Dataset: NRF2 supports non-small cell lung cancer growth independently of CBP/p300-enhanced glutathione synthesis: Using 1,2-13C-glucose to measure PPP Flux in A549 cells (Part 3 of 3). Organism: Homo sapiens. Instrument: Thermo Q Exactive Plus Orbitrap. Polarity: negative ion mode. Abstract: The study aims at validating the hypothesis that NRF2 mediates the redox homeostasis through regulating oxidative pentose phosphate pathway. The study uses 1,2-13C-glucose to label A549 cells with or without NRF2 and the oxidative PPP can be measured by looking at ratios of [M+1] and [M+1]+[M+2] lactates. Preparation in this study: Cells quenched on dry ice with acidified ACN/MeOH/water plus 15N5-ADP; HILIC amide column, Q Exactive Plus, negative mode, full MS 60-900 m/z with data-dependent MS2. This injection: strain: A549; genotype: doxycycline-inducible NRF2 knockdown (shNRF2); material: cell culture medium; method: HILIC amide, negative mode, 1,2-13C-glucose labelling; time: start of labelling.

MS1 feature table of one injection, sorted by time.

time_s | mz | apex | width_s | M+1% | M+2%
68 | 147.945 | 7.2e4 | 10 | - | -
68 | 315.254 | 6.5e5 | 3 | - | -
68 | 458.010 | 2.3e5 | 2 | 24 | -
68 | 211.097 | 1.2e5 | 4 | - | -
68 | 450.250 | 8.5e4 | 4 | - | -
68 | 201.905 | 7.7e4 | 4 | - | -
68 | 266.103 | 7.1e4 | 1 | - | -
68 | 283.228 | 7.0e4 | 2 | - | -
69 | 209.118 | 1.2e6 | 3 | 14 | -
69 | 143.107 | 1.1e6 | 3 | 8 | -
69 | 196.852 | 3.4e5 | 5 | - | -
69 | 199.133 | 2.5e5 | 6 | - | -
69 | 213.149 | 2.2e5 | 5 | - | -
69 | 253.144 | 2.0e5 | 3 | - | -
69 | 227.004 | 1.8e5 | 3 | - | -
69 | 134.864 | 1.7e5 | 11 | - | -
69 | 387.254 | 1.2e5 | 3 | - | -
69 | 198.850 | 1.2e5 | 4 | - | -
69 | 402.091 | 1.2e5 | 3 | - | -
69 | 122.023 | 1.2e5 | 3 | - | -
69 | 308.011 | 1.1e5 | 2 | - | -
69 | 239.092 | 9.1e4 | 4 | - | -
69 | 307.013 | 9.0e4 | 3 | - | -
69 | 225.007 | 1.2e6 | 3 | - | -
69 | 306.014 | 6.5e5 | 2 | - | -
69 | 242.007 | 1.9e5 | 2 | - | -
69 | 226.006 | 1.6e5 | 2 | - | -
69 | 243.018 | 1.3e5 | 2 | - | -
69 | 382.012 | 1.2e5 | 3 | - | -
69 | 227.041 | 9.8e4 | 2 | - | -
69 | 370.916 | 7.5e4 | 17 | - | -
69 | 262.988 | 7.2e4 | 12 | - | -
69 | 167.019 | 1.8e5 | 2 | - | -
69 | 239.032 | 1.1e5 | 2 | - | -
69 | 105.988 | 9.9e4 | 10 | - | -
69 | 278.995 | 8.9e4 | 2 | - | -
69 | 303.039 | 8.0e4 | 2 | - | -
69 | 129.054 | 1.2e6 | 1 | 7 | -
69 | 169.876 | 2.4e5 | 2 | - | -
69 | 143.990 | 1.4e5 | 6 | - | -
69 | 221.118 | 9.5e4 | 2 | - | -
70 | 248.846 | 5.0e5 | 6 | - | -
70 | 115.002 | 2.9e5 | 2 | - | -
70 | 151.042 | 2.2e5 | 3 | - | -
70 | 125.899 | 8.7e4 | 2 | - | -
70 | 239.201 | 7.4e4 | 3 | - | -
70 | 320.100 | 9.4e4 | 3 | - | -
71 | 314.995 | 1.3e5 | 11 | - | -
71 | 248.948 | 9.5e4 | 9 | - | -
71 | 142.040 | 7.0e4 | 10 | - | -
71 | 90.018 | 1.3e5 | 4 | - | -
71 | 285.207 | 8.0e4 | 7 | - | -
71 | 187.046 | 1.2e5 | 4 | - | -
71 | 127.947 | 1.0e5 | 4 | - | -
71 | 213.011 | 8.2e4 | 3 | - | -
71 | 164.034 | 7.2e4 | 3 | - | -
72 | 135.970 | 1.1e6 | 10 | - | -
72 | 148.905 | 8.3e4 | 8 | - | -
72 | 117.927 | 4.6e5 | 9 | - | -
72 | 133.991 | 2.4e5 | 3 | - | -
72 | 95.951 | 2.3e5 | 4 | - | -
72 | 144.040 | 9.0e4 | 3 | - | -
72 | 585.328 | 8.3e4 | 3 | - | -
72 | 249.100 | 5.0e5 | 5 | - | -
72 | 115.075 | 4.8e5 | 1 | - | -
72 | 112.954 | 1.9e5 | 3 | - | -
72 | 201.113 | 1.1e5 | 3 | - | -
72 | 230.053 | 8.3e4 | 2 | - | -
72 | 185.117 | 3.0e5 | 5 | 15 | -
72 | 305.082 | 1.7e5 | 7 | - | -
72 | 469.364 | 1.0e5 | 2 | - | -
72 | 365.267 | 8.3e4 | 3 | - | -
73 | 129.091 | 1.4e6 | 3 | 9 | -
73 | 195.905 | 1.9e5 | 4 | - | -
73 | 166.061 | 1.1e5 | 2 | - | -
73 | 149.023 | 8.6e4 | 4 | - | -
73 | 266.078 | 8.5e4 | 8 | - | -
73 | 83.024 | 8.1e5 | 33 | - | -
73 | 270.207 | 2.9e5 | 2 | 24 | -
73 | 62.003 | 1.3e5 | 7 | - | -
73 | 115.002 | 5.8e5 | 7 | - | -
73 | 265.075 | 7.1e5 | 66 | - | -
73 | 94.994 | 2.1e5 | 3 | - | -
73 | 354.086 | 1.2e5 | 7 | - | -
73 | 215.165 | 1.0e5 | 2 | - | -
73 | 238.039 | 7.3e4 | 3 | - | -
74 | 267.090 | 6.4e5 | 67 | 10 | -
74 | 147.011 | 1.2e5 | 8 | - | -
74 | 358.151 | 1.1e5 | 2 | - | -
74 | 94.028 | 9.6e4 | 4 | - | -
74 | 396.087 | 9.7e5 | 1 | 19 | -
74 | 136.990 | 4.1e5 | 3 | - | -
74 | 433.016 | 3.7e5 | 1 | - | -
74 | 295.155 | 2.2e5 | 2 | - | -
74 | 443.958 | 1.6e5 | 2 | - | -
74 | 471.126 | 1.5e5 | 2 | - | -
74 | 152.985 | 1.0e5 | 2 | - | -
74 | 329.233 | 1.4e6 | 2 | 20 | -
74 | 231.135 | 1.1e6 | 1 | 8 | -
74 | 112.984 | 7.1e5 | 17 | - | -
